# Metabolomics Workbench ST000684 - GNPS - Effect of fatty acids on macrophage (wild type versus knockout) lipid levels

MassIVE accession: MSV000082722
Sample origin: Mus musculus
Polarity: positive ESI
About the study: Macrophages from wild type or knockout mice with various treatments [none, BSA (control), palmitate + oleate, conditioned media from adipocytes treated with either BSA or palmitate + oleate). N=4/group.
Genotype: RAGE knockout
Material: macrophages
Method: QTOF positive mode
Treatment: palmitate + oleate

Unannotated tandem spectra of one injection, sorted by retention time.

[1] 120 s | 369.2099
idx|m/z|int
1|369.2085|100
2|310.2824|39
3|309.2799|7
4|233.0792|2
5|337.2786|1

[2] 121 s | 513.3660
idx|m/z|int
1|513.3657|100
2|184.0706|12
3|495.3434|7
4|496.4001|6
5|185.0772|4
6|393.2678|4
7|133.0825|4
8|186.0807|3
9|328.1969|3
10|186.0675|3
11|177.1105|3
12|328.2104|3
13|395.4020|3
14|59.0639|3
15|495.3642|3
16|327.2098|2
17|104.1062|2
18|477.4013|2

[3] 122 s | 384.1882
idx|m/z|int
1|384.1883|100
2|367.3194|20
3|349.3132|17
4|302.1368|8
5|367.3633|8
6|349.2864|7
7|367.2823|5
8|88.1110|4
9|366.3148|4
10|343.1845|4
11|302.1655|4
12|135.1196|3
13|109.1046|3
14|59.0640|3
15|317.2505|3
16|331.2962|3
17|81.0695|3
18|367.2664|2

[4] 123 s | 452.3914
idx|m/z|int
1|452.3892|100
2|435.3608|55
3|239.1472|41
4|417.3394|31
5|392.2939|8
6|399.3187|8
7|133.0843|7
8|416.3324|7
9|434.3466|7
10|399.3435|6
11|353.3241|6
12|293.1745|6
13|434.3758|6
14|381.3077|5
15|435.2061|5
16|435.2669|4
17|434.4056|4
18|393.3041|4

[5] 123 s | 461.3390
idx|m/z|int
1|461.3413|100
2|59.0626|60
3|418.2389|30
4|401.1960|4
5|426.3329|3
6|400.2261|3
7|123.1150|2
8|444.3468|2
9|426.3744|2

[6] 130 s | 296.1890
idx|m/z|int
1|149.0231|100
2|279.1583|19
3|205.0860|16
4|121.0281|3

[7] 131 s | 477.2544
idx|m/z|int
1|343.1942|100
2|477.2474|59
3|417.2321|21
4|297.1983|15
5|296.2016|9
6|436.2888|6
7|357.2279|6
8|417.2597|4
9|295.1924|4
10|460.2743|3

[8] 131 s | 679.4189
idx|m/z|int
1|401.2665|100
2|301.2125|54
3|423.2463|5

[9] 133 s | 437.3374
idx|m/z|int
1|295.1938|100
2|377.1964|38
3|355.2164|13
4|336.2210|13
5|396.2683|5
6|59.0625|4
7|377.1307|3

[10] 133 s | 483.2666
idx|m/z|int
1|401.2670|100
2|483.2654|64
3|342.3098|20
4|466.3793|9
5|423.2484|6
6|425.2626|5
7|283.1761|3
8|423.3395|3

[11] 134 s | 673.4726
idx|m/z|int
1|673.4681|100
2|343.1949|28
3|417.2322|12
4|553.4391|11
5|614.3533|5
6|296.1964|5
7|295.1929|4
8|490.3610|4
9|552.4343|3
10|297.1977|3
11|613.4814|2
12|551.4415|2
13|656.5048|2
14|613.3469|1
15|301.2136|1
16|613.4396|1

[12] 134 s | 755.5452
idx|m/z|int
1|401.2667|100
2|635.4280|52
3|695.4578|39
4|377.2658|21
5|351.2246|17
6|499.2305|10
7|427.2845|8
8|621.4174|8
9|633.4171|5
10|654.3986|5
11|439.1972|4
12|591.4084|4
13|653.4429|4

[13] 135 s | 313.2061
idx|m/z|int
1|295.1934|100
2|149.0222|46
3|91.0545|33
4|205.0844|12
5|239.0665|3

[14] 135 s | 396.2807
idx|m/z|int
1|295.1945|100
2|379.2850|16
3|287.2370|12
4|355.2137|11
5|269.2271|7
6|336.2211|4
7|203.1787|3

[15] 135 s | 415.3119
idx|m/z|int
1|295.1938|100
2|355.2162|19

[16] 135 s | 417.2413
idx|m/z|int
1|417.2415|100
2|297.1974|40
3|296.1960|19
4|399.3224|13
5|295.1960|12
6|357.2479|10
7|382.3245|7
8|357.2178|6
9|381.3080|4
10|400.3373|4
11|335.1254|4
12|353.3380|3
13|279.2233|3
14|376.2173|3
15|368.2992|3
16|376.1877|2
17|241.1969|2
18|210.1464|2

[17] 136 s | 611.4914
idx|m/z|int
1|551.4341|100
2|295.1942|99
3|355.2185|5

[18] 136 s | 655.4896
idx|m/z|int
1|301.2093|100
2|377.2658|52
3|595.5031|30
4|535.4578|22
5|279.2184|10
6|399.2532|8
7|301.1375|5
8|573.4033|5
9|301.2915|5
10|595.4658|5
11|325.2199|4
12|554.4581|3
13|613.5256|3

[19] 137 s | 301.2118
idx|m/z|int
1|301.2113|100
2|271.2821|18
3|283.2814|15
4|255.2896|6
5|284.2691|3
6|265.2680|2
7|284.2948|2

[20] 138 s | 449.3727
idx|m/z|int
1|59.0624|100
2|375.2284|58
3|414.2959|37
4|391.3582|27
5|414.3325|24
6|324.3289|21
7|391.3896|19
8|346.3013|15
9|432.3348|12
10|375.3044|11
11|366.1842|11
12|305.2394|10
13|431.3698|10
14|396.2914|9
15|389.3483|9
16|123.1167|9
17|346.3196|9
18|432.3253|7

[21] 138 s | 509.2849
idx|m/z|int
1|427.2788|100
2|509.2905|19
3|435.2613|7
4|104.9961|5
5|370.3137|4
6|449.2724|3

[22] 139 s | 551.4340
idx|m/z|int
1|551.4339|100
2|295.1947|94
3|469.3011|6
4|184.0738|6
5|491.1895|4

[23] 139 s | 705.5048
idx|m/z|int
1|427.2830|100
2|705.5025|49
3|301.2082|18
4|300.2889|14
5|301.2960|10
6|301.1385|10
7|664.3771|5
8|449.2652|4

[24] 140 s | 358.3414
idx|m/z|int
1|341.0943|100
2|59.0624|34
3|340.3516|12
4|341.2516|12
5|256.9640|12
6|323.2984|8
7|295.2988|6
8|313.1472|6
9|165.0679|5
10|247.0562|4
11|152.0602|4
12|95.0869|4
13|298.1965|3
14|341.3062|3
15|228.0951|3

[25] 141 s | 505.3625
idx|m/z|int
1|505.3637|100
2|59.0630|11
3|462.2640|11
4|342.3082|3
5|470.3561|2
6|445.2134|2
7|371.2296|1
8|487.3454|1
9|444.2406|1
10|444.2621|1
11|444.2818|1
12|239.1083|1
13|445.2701|1
14|488.3695|1
15|461.2579|1
16|120.9684|1
17|404.2066|1
18|363.2762|1

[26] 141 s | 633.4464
idx|m/z|int
1|573.4156|100
2|573.3513|72
3|355.2893|18
4|377.1306|12
5|261.0421|11
6|592.3323|9
7|301.1422|8
8|573.2730|7
9|616.1575|6
10|598.3743|6
11|492.3894|5
12|573.1538|5
13|355.1270|5
14|616.1809|4
15|217.0571|4
16|355.2187|4
17|377.2115|4
18|492.3604|3

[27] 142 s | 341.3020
idx|m/z|int
1|301.1427|100
2|341.3036|86
3|296.2860|22
4|296.3022|19
5|152.0607|18
6|281.0500|17
7|265.0645|17
8|324.2958|15
9|59.0628|12
10|323.3002|12
11|229.0360|12
12|228.1025|10
13|239.1461|7
14|102.0893|7
15|211.1268|7
16|165.0715|7
17|191.1791|6
18|324.2539|6

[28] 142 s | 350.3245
idx|m/z|int
1|333.2989|100
2|350.3269|44
3|151.0945|27
4|89.0602|12
5|227.1989|5
6|290.1843|4
7|133.0866|4

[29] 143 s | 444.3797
idx|m/z|int
1|444.3757|100
2|403.2122|34
3|59.0628|30
4|324.2133|11
5|384.2395|10
6|427.3379|8
7|323.2133|7
8|427.3804|7
9|325.2032|6
10|377.3186|6
11|409.3419|5
12|322.2088|5
13|359.2872|5
14|391.3095|5
15|395.3293|4
16|185.1224|4
17|321.2321|4
18|349.3082|4

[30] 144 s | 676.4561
idx|m/z|int
1|676.4562|100
2|616.1780|17
3|184.0716|11
4|641.4517|2
5|557.1447|1
6|394.3085|1
7|279.1593|1
8|377.2572|1
9|618.4094|1
10|658.4457|1
11|641.4755|1
12|530.3742|1
13|320.1967|1
14|546.3117|1
15|398.2312|1
16|616.4910|1
17|598.3611|1
